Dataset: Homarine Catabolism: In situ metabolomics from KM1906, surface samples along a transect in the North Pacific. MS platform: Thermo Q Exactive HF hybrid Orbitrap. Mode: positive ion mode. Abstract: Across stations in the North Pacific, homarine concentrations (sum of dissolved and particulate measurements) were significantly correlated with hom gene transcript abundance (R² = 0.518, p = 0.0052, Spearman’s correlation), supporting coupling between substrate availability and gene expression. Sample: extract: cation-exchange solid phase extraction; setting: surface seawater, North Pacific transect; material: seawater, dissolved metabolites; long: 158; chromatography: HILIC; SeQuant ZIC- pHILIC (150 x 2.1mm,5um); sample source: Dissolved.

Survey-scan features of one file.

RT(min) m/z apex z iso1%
2.24 306.182 5.3e4 - -
2.24 141.091 5.2e4 - -
2.24 216.102 5.2e4 - -
2.24 216.123 5.2e4 - -
2.24 149.071 5.1e4 - -
2.24 199.133 5.1e4 - -
2.24 197.129 5.0e4 - -
2.24 209.129 5.0e4 - -
2.24 178.087 4.9e4 - -
2.24 196.097 4.9e4 - -
2.24 222.113 4.7e4 - -
2.24 122.060 4.7e4 - -
2.24 244.155 4.6e4 - -
2.24 140.071 4.5e4 - -
2.24 155.082 4.5e4 - -
2.24 251.139 4.4e4 - -
2.24 238.144 3.9e4 - -
2.24 225.124 3.8e4 - -
2.24 193.097 3.8e4 - -
2.24 245.150 3.5e4 - -
2.24 201.113 3.5e4 - -
2.24 191.045 3.4e4 - -
2.24 203.082 3.3e4 - -
2.24 157.098 3.1e4 - -
2.24 137.096 3.0e4 - -
2.24 185.129 3.0e4 - -
2.24 141.102 2.8e4 - -
2.24 217.061 2.8e4 - -
2.24 77.039 2.7e4 - -
2.24 229.119 2.6e4 - -
2.24 316.165 2.1e4 - -
2.26 169.086 8.4e4 - -
2.26 152.071 8.3e4 - -
2.26 204.124 8.1e4 - -
2.26 142.087 7.9e4 - -
2.26 215.045 7.3e4 - -
2.26 230.970 7.0e4 - -
2.26 315.301 6.7e4 - -
2.26 255.077 6.1e4 - -
2.26 271.997 5.2e4 - -
2.26 184.097 4.8e4 - -
2.26 193.134 4.5e4 - -
2.26 110.072 4.2e4 - -
2.26 316.285 3.9e4 - -
2.26 128.071 3.8e4 - -
2.26 230.045 3.8e4 - -
2.26 191.084 3.7e4 - -
2.26 191.111 3.6e4 - -
2.26 81.071 3.3e4 - -
2.26 82.066 3.3e4 - -
2.26 136.040 2.9e4 - -
2.26 145.097 2.8e4 - -
2.26 127.076 2.8e4 - -
2.26 164.071 2.4e4 - -
2.26 170.154 2.2e4 - -
2.28 230.248 8.1e4 - -
2.28 194.045 7.0e4 - -
2.28 202.144 6.5e4 - -
2.28 173.129 6.3e4 - -
2.28 276.157 3.6e4 - -
2.28 97.992 3.4e4 - -
2.28 223.108 3.2e4 - -
2.28 138.085 2.1e4 - -
2.29 139.018 6.9e4 - -
2.31 252.145 5.7e4 - -
2.31 173.081 4.3e4 - -
2.31 235.118 3.9e4 - -
2.31 162.985 1.8e4 - -
2.31 258.086 1.6e4 - -
2.32 111.056 7.7e4 - -
2.32 338.057 1.8e4 - -
2.34 179.064 2.3e4 - -
2.34 140.959 2.0e4 - -
2.35 288.014 1.6e4 - -
2.35 213.094 1.5e4 - -
2.37 256.059 3.4e4 - -
2.37 234.918 3.4e4 - -
2.37 278.904 2.6e4 - -
2.37 180.045 2.1e4 - -
2.37 330.264 1.8e4 - -
2.37 150.027 1.8e4 - -
2.37 709.516 1.7e4 - -
2.37 134.064 1.6e4 - -
2.39 354.052 4.5e4 - -
2.39 86.085 2.2e4 - -
2.39 401.888 1.9e4 - -
2.39 297.042 1.8e4 - -
2.40 218.937 2.9e4 - -
2.40 339.089 2.5e4 - -
2.40 319.055 2.1e4 - -
2.40 104.108 2.0e4 - -
2.40 136.062 1.8e4 - -
2.42 163.050 6.7e4 - -
2.42 243.055 2.9e4 - -
2.42 184.038 2.4e4 - -
2.42 152.128 1.9e4 - -
2.42 127.076 1.8e4 - -
2.43 166.975 2.2e4 - -
2.43 94.029 1.9e4 - -
2.43 208.935 1.8e4 - -
2.43 136.112 1.7e4 - -
2.45 188.027 2.0e4 - -
2.46 78.956 2.1e4 - -
2.46 467.120 1.9e4 - -
2.46 384.146 1.7e4 - -
2.46 219.048 1.7e4 - -
2.46 160.023 1.6e4 - -
2.48 288.113 3.1e4 - -
2.48 157.170 2.7e4 - -
2.48 137.108 2.1e4 - -
2.48 112.113 1.8e4 - -
2.48 113.080 1.5e4 - -
2.49 168.946 4.9e4 - -
2.49 72.045 2.6e4 - -
2.49 314.148 2.4e4 - -
2.49 106.066 2.2e4 - -
2.49 148.035 2.1e4 - -
2.49 356.280 2.0e4 - -
2.49 445.166 1.8e4 - -
2.51 112.062 7.5e4 - -
2.51 144.928 5.9e4 - -
2.51 158.081 3.6e4 - -
2.51 140.144 2.9e4 - -
2.51 114.128 1.9e4 - -
2.51 144.077 1.7e4 - -
2.51 120.081 1.6e4 - -
2.53 355.935 2.2e4 - -
2.53 134.091 2.0e4 - -
2.53 142.098 1.8e4 - -
2.53 85.052 1.8e4 - -
2.53 174.075 1.5e4 - -
2.54 121.040 1.9e4 - -
2.54 117.066 1.9e4 - -
2.54 125.082 1.8e4 - -
2.56 322.911 2.2e4 - -
2.56 149.014 2.1e4 - -
2.56 115.051 1.8e4 - -
2.56 420.332 1.8e4 - -
2.56 105.070 1.5e4 - -
2.57 109.077 3.1e4 - -
2.57 227.312 1.9e4 - -
2.57 113.060 1.8e4 - -
2.57 356.990 1.8e4 - -
2.57 84.045 1.8e4 - -
2.57 181.015 1.6e4 - -
2.57 105.034 1.6e4 - -
2.59 193.102 2.5e4 - -
2.59 334.945 2.0e4 - -
2.60 315.191 7.1e4 1 21
2.60 163.039 4.0e4 - -
2.60 162.033 2.9e4 - -
2.60 338.057 2.0e4 - -
2.60 493.328 1.9e4 - -
2.62 123.056 8.5e4 - -
2.62 313.178 3.4e4 - -
2.62 135.056 2.6e4 - -
2.62 100.040 2.1e4 - -
2.62 155.107 1.8e4 - -
2.62 278.203 1.5e4 - -
2.63 84.056 4.3e4 - -
2.63 108.081 2.7e4 - -
2.63 208.155 1.7e4 - -
2.63 164.071 1.5e4 - -
2.66 230.085 1.9e4 - -
2.68 141.114 8.6e4 - -
2.68 192.096 5.9e4 - -
2.68 148.059 4.5e4 - -
2.68 212.033 4.5e4 - -
2.68 153.066 1.9e4 - -
2.68 473.114 1.8e4 - -
2.68 136.112 1.7e4 - -
2.68 181.123 1.6e4 - -
2.70 184.061 2.7e4 - -
2.70 191.165 2.6e4 - -
2.70 208.181 2.3e4 - -
2.70 416.374 2.0e4 - -
2.70 152.128 1.6e4 - -
2.71 124.097 2.1e4 - -
2.71 361.254 1.9e4 - -
2.71 432.239 1.9e4 - -
2.71 239.150 1.6e4 - -
2.71 240.919 1.5e4 - -
2.76 358.236 2.9e4 - -
2.77 136.062 1.8e4 - -
2.79 116.053 3.1e4 - -
2.79 394.353 1.7e4 - -
2.80 155.045 3.1e4 - -
2.80 212.212 3.0e4 - -
2.80 186.197 2.7e4 - -
2.80 175.051 2.1e4 - -
2.80 263.042 1.6e4 - -
2.80 144.081 1.6e4 - -
2.82 69.046 6.1e4 - -
2.82 117.139 2.2e4 - -
2.82 275.176 1.8e4 - -
2.82 125.096 1.7e4 - -
2.82 246.243 1.6e4 - -
2.83 137.035 2.3e4 - -
2.85 198.067 1.8e4 - -
2.85 355.935 1.8e4 - -
2.85 141.984 1.7e4 - -
2.87 218.212 1.8e4 - -
2.87 171.102 1.8e4 - -
2.88 400.888 6.8e4 - -
2.88 208.170 2.1e4 - -
2.88 176.043 2.0e4 - -
2.88 148.035 1.6e4 - -
2.90 335.979 5.2e4 - -
2.90 389.090 2.4e4 - -
2.91 84.058 3.3e4 - -
2.91 153.058 2.5e4 - -
2.91 399.892 2.3e4 - -
2.91 227.310 2.1e4 - -
2.91 134.064 1.7e4 - -
2.93 250.051 3.5e4 - -
2.93 235.081 3.4e4 - -
2.93 289.249 2.4e4 - -
2.93 197.022 2.4e4 - -
2.93 552.872 1.8e4 - -
2.93 136.076 1.8e4 - -
2.94 191.013 2.6e4 - -
2.94 280.046 2.2e4 - -
2.94 169.123 1.9e4 - -
2.94 148.097 1.8e4 - -
2.96 131.076 7.4e4 - -
2.97 497.971 1.7e4 - -
2.97 262.238 1.6e4 - -
2.97 227.201 1.6e4 - -
2.97 305.108 1.6e4 - -
2.99 170.118 4.8e4 - -
2.99 215.045 2.0e4 - -
2.99 239.150 1.7e4 - -
2.99 181.097 1.6e4 - -
2.99 278.203 1.6e4 - -
2.99 86.085 1.5e4 - -
3.01 275.278 1.7e4 - -
3.01 425.267 1.5e4 - -
3.02 396.917 3.4e4 - -
3.02 152.128 1.9e4 - -
3.02 170.154 1.5e4 - -
3.02 176.071 1.5e4 - -
3.04 216.096 2.6e4 - -
3.04 259.022 2.3e4 - -
3.04 467.120 2.0e4 - -
3.04 173.081 1.6e4 - -
3.04 155.082 1.5e4 - -
3.05 210.197 8.3e4 1 13
3.05 316.188 2.1e4 - -
3.05 208.191 1.5e4 - -
3.07 191.054 2.2e4 - -
3.07 401.888 2.0e4 - -
3.07 319.055 1.6e4 - -
3.07 88.022 1.6e4 - -
3.10 188.128 3.8e4 - -
3.10 343.155 1.7e4 - -
3.10 391.961 1.6e4 - -
3.10 268.155 1.5e4 - -
3.11 478.866 2.5e4 - -
3.11 168.158 2.0e4 - -
3.11 91.051 1.6e4 - -
3.15 284.295 1.9e4 - -
3.18 181.123 1.9e4 - -
3.18 153.077 1.6e4 - -
3.19 162.055 2.7e4 - -
3.19 142.004 1.7e4 - -
3.19 304.249 1.7e4 - -
3.19 363.089 1.5e4 - -
3.21 159.158 1.7e4 - -
3.21 227.201 1.6e4 - -
3.21 189.149 1.5e4 - -
3.24 113.071 4.3e4 - -
3.25 133.064 1.7e4 - -
3.25 65.027 1.7e4 - -
3.27 186.067 2.4e4 - -
3.27 227.310 1.8e4 - -
3.27 306.182 1.8e4 - -
3.27 210.113 1.7e4 - -
3.27 371.328 1.6e4 - -
3.27 105.070 1.6e4 - -
3.29 141.114 7.6e4 - -
3.32 122.060 3.0e4 - -
3.32 136.062 2.1e4 - -
3.32 460.270 1.8e4 - -
3.32 104.037 1.6e4 - -
3.35 199.049 1.9e4 - -
3.35 113.060 1.7e4 - -
3.36 286.213 2.8e4 - -
3.36 381.385 1.8e4 - -
3.36 316.285 1.6e4 - -
3.36 186.149 1.5e4 - -
3.38 164.034 3.6e4 - -
3.38 115.087 1.7e4 - -
3.39 75.094 2.5e4 - -
3.39 171.102 1.9e4 - -
3.41 153.066 2.6e4 - -
3.41 117.139 2.1e4 - -
3.41 106.066 1.8e4 - -
3.41 246.243 1.6e4 - -
3.41 144.081 1.5e4 - -
3.41 264.160 1.5e4 - -
3.43 74.061 5.6e4 - -
3.43 181.123 2.1e4 - -
3.43 126.055 1.8e4 - -
3.44 319.055 1.6e4 - -
3.44 229.119 1.6e4 - -
3.46 141.066 2.0e4 - -
3.46 278.904 2.0e4 - -
3.46 167.082 1.7e4 - -
3.46 78.956 1.7e4 - -
3.47 128.082 2.1e4 - -
3.47 170.154 1.8e4 - -
3.49 135.056 4.0e4 - -
3.50 181.015 2.1e4 - -
3.52 150.113 6.3e4 - -
3.52 256.059 2.3e4 - -
3.52 174.034 2.1e4 - -
3.52 209.013 1.9e4 - -
3.54 130.006 3.3e4 - -
3.54 324.218 3.1e4 - -
3.54 268.155 1.9e4 - -
3.55 148.059 1.9e4 - -
3.55 209.093 1.7e4 - -
3.55 166.975 1.5e4 - -
3.57 97.992 2.4e4 - -
3.57 208.935 1.9e4 - -
3.57 227.313 1.8e4 - -
3.57 198.149 1.7e4 - -
3.58 474.895 3.1e4 - -
3.58 152.034 2.0e4 - -
3.58 86.085 1.7e4 - -
3.58 384.146 1.7e4 - -
3.60 141.114 7.7e4 - -
3.60 150.055 3.7e4 - -
3.60 482.406 2.3e4 - -
3.60 228.123 1.7e4 - -
3.60 126.092 1.7e4 - -
3.60 227.201 1.6e4 - -
3.60 158.081 1.5e4 - -
3.60 133.064 1.5e4 - -
3.61 236.952 2.3e4 - -
3.61 153.077 2.0e4 - -
3.63 246.134 2.7e4 - -
3.63 340.349 2.3e4 - -
3.63 262.238 1.7e4 - -
3.64 334.945 1.9e4 - -
3.64 278.203 1.8e4 - -
3.64 447.348 1.6e4 - -
3.66 123.041 1.8e4 - -
3.66 65.027 1.8e4 - -
3.68 127.051 3.9e4 - -
3.68 160.097 2.5e4 - -
3.68 425.267 2.0e4 - -
3.68 155.107 1.7e4 - -
3.68 381.385 1.7e4 - -
3.68 344.077 1.6e4 - -
3.68 413.052 1.6e4 - -
3.68 432.239 1.5e4 - -
3.68 334.311 1.5e4 - -
3.69 371.328 1.9e4 - -
3.69 391.961 1.8e4 - -
3.69 104.108 1.7e4 - -
3.69 356.280 1.7e4 - -
3.69 111.045 1.7e4 - -
3.71 356.990 2.7e4 - -
3.71 177.066 2.2e4 - -
3.71 399.395 1.6e4 - -
3.72 172.133 1.9e4 - -
3.72 230.175 1.6e4 - -
3.74 136.076 2.3e4 - -
3.74 124.112 2.2e4 - -
3.74 382.131 1.9e4 - -
3.74 126.055 1.5e4 - -
3.76 96.056 7.1e4 - -
3.76 120.056 6.4e4 - -
3.76 123.056 5.4e4 - -
3.76 69.046 5.4e4 - -
3.76 99.068 3.8e4 - -
3.76 136.040 3.4e4 - -
3.76 137.057 3.3e4 - -
3.76 84.057 3.2e4 - -
3.76 227.313 2.3e4 - -
3.76 145.097 2.0e4 - -
3.76 121.051 1.9e4 - -
3.76 186.149 1.8e4 - -
3.76 437.346 1.7e4 - -
3.76 239.129 1.7e4 - -
3.77 173.071 6.5e4 - -
3.77 93.045 4.8e4 - -
3.77 107.061 4.5e4 - -
3.77 70.041 3.1e4 - -
3.77 106.066 2.9e4 - -
3.77 84.081 2.7e4 - -
3.77 148.112 2.6e4 - -
3.77 102.056 2.2e4 - -
3.77 134.097 2.1e4 - -
3.77 150.128 2.0e4 - -
3.77 73.040 1.7e4 - -
3.79 144.081 3.0e4 - -
3.79 411.110 2.3e4 - -
3.79 258.280 2.0e4 - -
